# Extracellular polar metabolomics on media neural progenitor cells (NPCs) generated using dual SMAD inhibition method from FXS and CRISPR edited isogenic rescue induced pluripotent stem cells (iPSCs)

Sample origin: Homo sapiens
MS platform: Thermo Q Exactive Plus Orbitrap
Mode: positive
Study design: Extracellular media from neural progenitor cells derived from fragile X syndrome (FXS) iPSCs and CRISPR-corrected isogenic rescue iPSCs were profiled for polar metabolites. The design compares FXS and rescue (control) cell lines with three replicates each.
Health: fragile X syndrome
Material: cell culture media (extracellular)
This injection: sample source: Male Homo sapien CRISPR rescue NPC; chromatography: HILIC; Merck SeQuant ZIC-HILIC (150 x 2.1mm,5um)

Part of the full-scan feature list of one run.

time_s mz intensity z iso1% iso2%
646 183.965 4.0e4 - - -
646 240.142 3.5e4 - - -
646 134.071 3.2e4 - - -
648 142.938 2.4e5 - - -
648 218.974 1.5e5 - - -
648 260.001 1.0e5 - - -
648 212.084 6.4e4 - - -
648 164.070 4.0e4 - - -
648 168.102 3.6e4 - - -
648 228.134 3.4e4 - - -
649 194.085 3.2e5 1 12 -
649 284.196 2.5e5 - - -
649 250.093 2.2e5 - - -
649 277.061 1.8e5 - - -
649 262.887 1.3e5 - - -
649 214.098 9.4e4 - - -
649 127.058 6.3e4 - - -
649 212.103 6.1e4 - - -
649 192.138 6.0e4 - - -
649 154.053 5.7e4 - - -
649 208.108 5.2e4 - - -
649 296.045 4.6e4 - - -
649 169.072 4.5e4 - - -
649 215.094 4.5e4 - - -
649 613.158 4.3e4 - - -
651 220.915 7.8e4 - - -
651 213.094 6.2e4 - - -
651 237.163 5.6e4 - - -
651 285.963 5.4e4 - - -
651 128.143 4.9e4 - - -
651 206.067 4.9e4 - - -
651 278.247 4.4e4 - - -
652 202.997 1.7e5 - - -
652 212.084 8.1e4 - - -
652 212.105 8.0e4 - - -
652 140.070 7.4e4 - - -
652 166.014 6.2e4 - - -
652 221.007 6.0e4 - - -
652 237.196 4.7e4 - - -
652 123.051 4.3e4 - - -
